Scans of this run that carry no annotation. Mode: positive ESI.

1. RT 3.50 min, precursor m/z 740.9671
111.043  0.09 / 131.069  0.09 / 133.086  0.45 / 134.090  0.09 / 177.111  0.21 / 239.148  0.07 / 283.176  0.16 / 287.150  0.07 / 305.156  0.07 / 327.201  0.07 / 331.175  0.06 / 371.226  0.06 / 375.202  0.11 / 393.211  0.07 / 419.226  0.10 / 437.236  0.09 / 463.252  0.08 / 481.262  0.13 / 525.287  0.14 / 569.318  0.07 / 613.340  0.06 / 729.936  0.17 / 730.434  0.15 / 732.410  0.10 / 732.915  0.07 / 738.449  1.00 / 738.952  0.60 / 739.451  0.43

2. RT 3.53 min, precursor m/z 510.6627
111.045  0.14 / 133.085  1.00 / 177.112  0.46 / 195.122  0.13 / 221.139  0.23 / 239.150  0.26 / 243.123  0.11 / 265.165  0.18 / 283.175  0.30 / 287.148  0.17 / 309.191  0.11 / 327.201  0.39 / 331.175  0.13 / 357.880  0.10 / 371.229  0.48 / 375.203  0.10 / 393.206  0.10 / 415.251  0.31 / 445.931  0.17 / 459.278  0.31 / 495.956  0.19 / 496.290  0.15 / 501.970  0.15 / 502.300  0.12 / 503.292  0.38 / 503.955  0.17 / 508.604  0.32 / 508.956  0.35

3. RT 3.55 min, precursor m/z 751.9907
95.049  0.13 / 111.044  0.24 / 131.069  0.13 / 133.086  1.00 / 134.090  0.18 / 155.068  0.12 / 177.112  0.42 / 199.095  0.11 / 221.139  0.12 / 239.146  0.11 / 261.128  0.11 / 283.174  0.24 / 287.150  0.15 / 305.156  0.20 / 327.204  0.18 / 349.185  0.24 / 375.200  0.12 / 393.209  0.24 / 419.226  0.15 / 437.234  0.20 / 438.239  0.13 / 481.262  0.29 / 525.290  0.25 / 569.314  0.18 / 743.434  0.21 / 743.932  0.20 / 744.426  0.12 / 749.413  0.13

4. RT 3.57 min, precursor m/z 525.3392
133.086  1.00 / 155.070  0.15 / 177.112  0.52 / 195.122  0.13 / 221.139  0.16 / 239.148  0.26 / 283.176  0.29 / 287.149  0.18 / 309.190  0.17 / 327.200  0.30 / 371.228  0.34 / 393.211  0.18 / 415.252  0.22 / 437.236  0.26 / 459.279  0.35 / 481.260  0.18 / 503.306  0.20 / 510.971  0.15 / 516.311  0.19 / 516.979  0.18 / 517.962  0.71 / 518.297  0.51 / 518.633  0.19 / 521.982  0.23 / 522.317  0.30 / 522.657  0.16 / 523.285  0.48 / 523.636  0.67

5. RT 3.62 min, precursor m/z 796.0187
131.071  0.11 / 133.085  1.00 / 134.089  0.11 / 155.067  0.20 / 175.094  0.11 / 177.113  0.44 / 221.138  0.13 / 287.147  0.13 / 305.157  0.19 / 327.200  0.24 / 331.177  0.11 / 349.180  0.15 / 393.207  0.23 / 419.226  0.17 / 437.236  0.29 / 463.267  0.15 / 481.263  0.18 / 520.325  0.11 / 525.291  0.25 / 526.292  0.17 / 569.311  0.23 / 613.341  0.22 / 657.367  0.18 / 745.422  0.12 / 787.473  0.13 / 787.968  0.18 / 791.774  0.12 / 793.440  0.15

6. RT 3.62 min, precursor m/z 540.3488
133.085  1.00 / 177.112  0.46 / 195.123  0.13 / 221.139  0.22 / 239.148  0.22 / 265.164  0.13 / 283.174  0.27 / 309.192  0.10 / 327.201  0.23 / 331.173  0.12 / 353.217  0.12 / 357.879  0.11 / 371.227  0.22 / 375.201  0.13 / 387.229  0.13 / 415.253  0.19 / 437.236  0.10 / 459.280  0.31 / 481.258  0.13 / 503.307  0.16 / 531.321  0.15 / 532.639  0.14 / 532.974  0.22 / 536.661  0.12 / 536.998  0.16 / 537.960  0.13 / 538.309  0.36 / 538.647  0.20

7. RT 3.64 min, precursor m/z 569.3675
133.086  1.00 / 177.112  0.59 / 195.124  0.18 / 221.139  0.30 / 239.147  0.23 / 283.174  0.30 / 309.191  0.15 / 327.201  0.54 / 371.229  0.30 / 393.211  0.15 / 415.255  0.41 / 437.235  0.22 / 459.280  0.35 / 481.262  0.19 / 503.309  0.33 / 525.293  0.17 / 547.330  0.16 / 560.337  0.29 / 560.672  0.27 / 561.991  0.35 / 562.323  0.23 / 562.658  0.16 / 566.011  0.45 / 566.347  0.31 / 566.682  0.27 / 567.015  0.15 / 567.310  0.37 / 567.661  0.77

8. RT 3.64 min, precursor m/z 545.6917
133.086  1.00 / 134.091  0.30 / 177.111  0.53 / 221.136  0.25 / 239.150  0.20 / 243.123  0.14 / 261.131  0.16 / 283.176  0.15 / 327.203  0.15 / 331.175  0.14 / 371.229  0.21 / 393.210  0.19 / 415.254  0.16 / 419.226  0.15 / 437.233  0.27 / 459.280  0.45 / 481.262  0.42 / 482.265  0.18 / 525.291  0.32 / 532.971  0.23 / 537.955  0.15 / 538.318  0.28 / 538.646  0.20 / 539.984  0.82 / 540.321  0.70 / 540.650  0.37 / 540.992  0.23 / 543.986  0.19

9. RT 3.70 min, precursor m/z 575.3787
133.085  1.00 / 177.113  0.49 / 178.116  0.14 / 221.134  0.21 / 239.147  0.14 / 283.173  0.27 / 349.180  0.24 / 371.227  0.23 / 375.200  0.13 / 393.207  0.30 / 436.927  0.14 / 437.235  0.27 / 459.276  0.14 / 481.261  0.36 / 482.263  0.14 / 525.286  0.32 / 540.654  0.14 / 547.327  0.18 / 567.314  0.14 / 567.663  0.37 / 567.996  0.25 / 568.335  0.28 / 569.320  0.42 / 569.670  0.68 / 569.999  0.29 / 570.336  0.15 / 573.335  0.46 / 573.668  0.14

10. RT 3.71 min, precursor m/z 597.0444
113.059  0.13 / 133.086  1.00 / 177.112  0.23 / 221.137  0.21 / 239.147  0.18 / 265.163  0.16 / 283.176  0.15 / 309.189  0.15 / 327.199  0.16 / 331.178  0.15 / 349.180  0.14 / 371.229  0.18 / 397.240  0.12 / 415.249  0.16 / 437.233  0.13 / 459.278  0.13 / 481.260  0.26 / 503.308  0.19 / 547.327  0.12 / 551.304  0.12 / 569.315  0.22 / 584.349  0.12 / 584.675  0.13 / 589.691  0.36 / 590.021  0.20 / 590.356  0.25 / 591.340  0.19 / 595.363  0.79

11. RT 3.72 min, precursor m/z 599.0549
133.086  1.00 / 177.112  0.82 / 195.121  0.15 / 221.140  0.34 / 239.149  0.35 / 265.165  0.18 / 305.156  0.20 / 309.186  0.17 / 327.202  0.37 / 371.227  0.42 / 415.258  0.22 / 459.281  0.44 / 460.285  0.17 / 463.255  0.20 / 481.262  0.21 / 519.304  0.20 / 525.293  0.23 / 547.330  0.29 / 569.320  0.18 / 589.687  0.18 / 591.347  0.20 / 592.000  0.17 / 595.366  0.32 / 595.696  0.36 / 596.029  0.22 / 596.348  0.25 / 597.013  0.94 / 597.349  0.81

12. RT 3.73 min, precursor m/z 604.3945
133.086  1.00 / 177.110  0.59 / 221.137  0.27 / 261.133  0.21 / 265.163  0.23 / 305.159  0.37 / 327.199  0.26 / 393.203  0.23 / 437.238  0.43 / 481.262  0.43 / 503.310  0.21 / 525.290  0.71 / 551.315  0.21 / 569.315  0.63 / 570.320  0.22 / 591.344  0.22 / 591.677  0.30 / 596.026  0.31 / 597.009  0.38 / 597.348  0.50 / 597.683  0.36 / 598.679  0.28 / 599.014  0.39 / 599.091  0.23 / 599.355  0.48 / 601.372  0.35 / 602.307  0.23 / 602.691  0.62

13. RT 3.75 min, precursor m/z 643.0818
111.045  0.21 / 133.086  1.00 / 177.112  0.38 / 221.137  0.17 / 243.118  0.18 / 261.133  0.21 / 265.173  0.19 / 327.202  0.18 / 371.230  0.30 / 415.249  0.32 / 503.307  0.18 / 525.291  0.34 / 569.318  0.21 / 595.334  0.21 / 613.342  0.32 / 619.310  0.21 / 633.722  0.21 / 633.955  0.19 / 634.386  0.28 / 634.712  0.19 / 638.052  0.19 / 639.386  0.46 / 639.718  0.50 / 640.029  0.19 / 640.060  0.17 / 640.388  0.18 / 641.040  0.68 / 641.371  0.87

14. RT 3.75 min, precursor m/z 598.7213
111.045  0.28 / 117.090  0.26 / 131.069  0.31 / 133.086  1.00 / 137.058  0.28 / 177.111  0.80 / 195.124  0.41 / 221.140  0.61 / 239.148  0.50 / 265.166  0.28 / 283.175  0.40 / 287.141  0.27 / 298.167  0.27 / 298.675  0.36 / 305.156  0.34 / 309.186  0.41 / 310.195  0.26 / 327.199  0.74 / 371.231  0.94 / 415.248  0.26 / 459.284  0.42 / 481.266  0.29 / 503.306  0.47 / 569.316  0.38 / 591.359  0.58 / 595.690  0.28 / 595.857  0.32 / 596.343  0.53

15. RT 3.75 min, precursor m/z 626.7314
95.047  0.17 / 113.055  0.16 / 133.087  0.93 / 137.060  0.15 / 177.112  0.47 / 265.165  0.21 / 309.190  0.15 / 327.196  0.29 / 375.201  0.22 / 437.237  0.13 / 481.267  0.16 / 503.315  0.16 / 525.292  0.40 / 569.312  0.22 / 612.350  0.18 / 613.347  0.23 / 619.039  0.22 / 619.374  0.22 / 620.049  0.13 / 621.366  0.18 / 622.035  0.16 / 622.090  0.13 / 622.368  0.13 / 623.596  0.18 / 623.814  0.14 / 624.717  1.00 / 625.050  0.82 / 625.110  0.13

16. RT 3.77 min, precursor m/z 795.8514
113.059  0.27 / 133.085  0.92 / 173.078  0.24 / 177.113  0.46 / 185.089  0.21 / 229.156  0.23 / 239.148  0.30 / 243.117  0.22 / 265.160  0.28 / 283.176  0.22 / 327.199  0.30 / 341.136  0.27 / 371.229  0.33 / 393.209  0.20 / 397.241  0.24 / 415.252  0.31 / 416.259  0.28 / 419.234  0.20 / 481.260  0.38 / 525.291  0.21 / 526.289  0.31 / 569.312  0.28 / 790.786  0.25 / 792.464  0.28 / 792.776  0.28 / 792.822  0.20 / 793.137  0.49 / 794.127  1.00

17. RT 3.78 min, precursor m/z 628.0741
99.044  0.22 / 102.067  0.26 / 133.087  0.98 / 134.089  0.24 / 177.112  0.43 / 191.071  0.22 / 209.080  1.00 / 285.163  0.24 / 327.203  0.24 / 331.178  0.24 / 371.232  0.34 / 415.259  0.22 / 437.233  0.32 / 459.277  0.34 / 481.264  0.46 / 503.304  0.27 / 525.281  0.31 / 569.318  0.24 / 614.347  0.24 / 618.116  0.22 / 621.409  0.26 / 622.108  0.23 / 622.602  0.27 / 623.350  0.24 / 624.709  0.33 / 625.046  0.36 / 625.109  0.36 / 626.358  0.61

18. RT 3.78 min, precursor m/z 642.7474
111.044  0.22 / 113.060  0.20 / 133.085  1.00 / 177.112  0.66 / 199.096  0.25 / 221.139  0.34 / 309.186  0.24 / 327.197  0.23 / 371.224  0.24 / 415.247  0.20 / 437.234  0.23 / 463.251  0.20 / 481.260  0.26 / 504.977  0.20 / 525.290  0.25 / 569.320  0.25 / 613.345  0.21 / 624.376  0.21 / 627.350  0.32 / 633.709  0.33 / 634.043  0.30 / 635.367  0.24 / 639.388  0.51 / 639.721  0.73 / 640.059  0.63 / 640.110  0.34 / 641.041  0.47

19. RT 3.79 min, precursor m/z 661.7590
133.085  0.75 / 137.060  0.16 / 209.079  0.44 / 221.138  0.26 / 261.127  0.18 / 265.163  0.21 / 349.184  0.25 / 371.226  0.17 / 437.235  0.23 / 481.264  0.26 / 569.313  0.26 / 613.339  0.40 / 648.388  0.17 / 649.061  0.17 / 650.365  0.20 / 654.059  0.18 / 654.403  0.20 / 654.735  0.20 / 655.711  0.30 / 656.043  0.41 / 656.384  0.26 / 657.366  0.21 / 657.707  0.17 / 658.044  0.26 / 658.386  0.24 / 658.865  0.20 / 659.741  0.48 / 660.074  1.00

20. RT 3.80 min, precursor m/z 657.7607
133.086  0.82 / 134.086  0.25 / 144.079  0.35 / 177.114  0.54 / 199.096  0.37 / 221.141  0.33 / 239.147  0.23 / 243.123  0.39 / 319.192  0.23 / 327.203  0.27 / 396.212  0.22 / 415.249  0.22 / 459.275  0.36 / 525.292  0.40 / 547.330  0.25 / 569.313  0.37 / 613.342  0.44 / 639.387  0.25 / 647.370  0.22 / 654.070  0.25 / 654.387  0.43 / 654.729  0.30 / 654.849  0.28 / 655.381  0.59 / 655.712  0.57 / 655.879  0.39 / 655.932  0.27 / 656.047  1.00

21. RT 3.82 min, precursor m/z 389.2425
125.036  0.04 / 139.052  0.20 / 169.076  0.05 / 171.106  0.05 / 177.053  0.09 / 185.059  0.06 / 189.166  0.06 / 195.115  1.00 / 196.114  0.06 / 205.067  0.06 / 213.124  0.12 / 227.122  0.05 / 228.182  0.06 / 233.058  0.09 / 244.125  0.06 / 247.983  0.06 / 253.087  0.06 / 282.099  0.06 / 294.959  0.08 / 297.028  0.08 / 325.287  0.08 / 337.107  0.06 / 352.139  0.06 / 369.128  0.06 / 387.200  0.09

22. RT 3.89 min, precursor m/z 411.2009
107.086  0.06 / 118.060  0.05 / 143.106  0.05 / 147.099  0.06 / 170.994  0.06 / 195.118  0.05 / 217.083  1.00 / 217.121  0.05 / 218.085  0.15 / 220.098  0.05 / 226.087  0.06 / 229.111  0.05 / 231.116  0.05 / 250.135  0.05 / 251.164  0.05 / 259.212  0.05 / 292.128  0.05 / 292.991  0.05 / 309.138  0.05 / 311.116  0.05 / 312.130  0.07 / 313.118  0.05 / 351.132  0.09 / 361.097  0.06 / 395.227  0.05 / 408.278  0.06 / 409.212  0.08 / 409.268  0.11

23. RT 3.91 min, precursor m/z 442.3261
103.075  1.00 / 104.075  0.25 / 105.067  0.23 / 128.108  0.30 / 131.036  0.23 / 144.076  0.25 / 147.099  0.75 / 193.118  0.29 / 195.096  0.23 / 198.143  0.27 / 208.079  0.26 / 219.114  0.42 / 238.080  0.25 / 243.160  0.26 / 251.159  0.25 / 265.148  0.24 / 281.132  0.23 / 294.116  0.30 / 298.009  0.24 / 304.187  0.26 / 327.216  0.30 / 380.261  0.25 / 389.698  0.33 / 397.293  0.25 / 400.279  0.26 / 406.163  0.29 / 421.977  0.24 / 440.257  0.35

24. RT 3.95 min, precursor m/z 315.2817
105.032  0.02 / 149.060  0.11 / 150.064  0.02 / 212.200  1.00 / 213.204  0.15 / 214.208  0.02 / 261.049  0.02

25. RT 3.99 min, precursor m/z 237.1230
105.032  0.66 / 106.037  0.06 / 155.065  0.05 / 163.075  1.00 / 164.080  0.09 / 179.141  0.06 / 186.140  0.07 / 195.110  0.05 / 196.119  0.04 / 204.914  0.06 / 212.093  0.06 / 213.930  0.06 / 214.099  0.07 / 218.112  0.05 / 226.096  0.08 / 235.190  0.06

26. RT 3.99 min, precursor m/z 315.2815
95.084  0.03 / 107.047  0.03 / 127.113  0.03 / 128.117  0.02 / 149.060  0.14 / 212.201  1.00 / 213.206  0.12 / 214.204  0.03 / 218.164  0.02 / 219.170  0.02 / 255.128  0.02 / 264.129  0.02 / 268.268  0.02 / 295.196  0.02 / 299.198  0.02 / 313.162  0.03

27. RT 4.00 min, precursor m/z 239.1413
105.033  0.40 / 106.036  0.04 / 163.075  1.00 / 164.078  0.12

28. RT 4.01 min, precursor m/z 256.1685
105.033  0.28 / 136.003  0.03 / 163.075  1.00 / 163.162  0.02 / 164.079  0.13 / 165.080  0.02 / 166.070  0.03 / 168.113  0.02 / 179.005  0.02 / 190.042  0.02 / 191.060  0.02 / 194.006  0.02 / 195.124  0.03 / 214.137  0.03 / 215.206  0.02 / 217.098  0.04 / 228.101  0.02 / 228.164  0.02 / 236.133  0.02 / 239.131  0.04 / 240.208  0.02

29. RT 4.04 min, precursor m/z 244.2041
95.086  0.05 / 99.080  0.05 / 111.080  0.06 / 120.089  0.05 / 122.100  0.05 / 125.106  0.05 / 129.091  0.05 / 131.087  0.07 / 135.084  0.05 / 146.054  0.05 / 152.081  0.05 / 163.146  0.12 / 165.159  0.06 / 173.134  0.07 / 180.177  0.07 / 181.086  0.07 / 181.158  0.08 / 181.180  0.11 / 188.212  0.06 / 198.137  0.06 / 198.182  0.09 / 208.172  0.24 / 209.174  0.08 / 211.081  0.06 / 211.139  0.06 / 212.116  0.06 / 226.181  1.00 / 227.182  0.17

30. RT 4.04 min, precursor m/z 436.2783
114.062  0.09 / 132.103  0.10 / 139.071  0.08 / 155.068  0.13 / 166.088  0.10 / 213.108  0.21 / 217.101  0.11 / 219.155  0.09 / 227.125  0.17 / 231.121  0.12 / 245.137  0.22 / 261.779  0.09 / 304.239  0.10 / 327.142  0.08 / 346.162  0.14 / 383.209  0.11 / 389.168  0.10 / 390.183  0.24 / 401.212  0.21 / 402.218  0.10 / 402.270  0.09 / 414.306  0.09 / 418.224  0.10 / 420.284  0.09 / 425.772  0.09 / 433.209  0.87 / 434.210  1.00 / 436.278  0.10

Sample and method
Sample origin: Homo sapiens
Mass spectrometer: maXis
Material: skin swab
Dataset: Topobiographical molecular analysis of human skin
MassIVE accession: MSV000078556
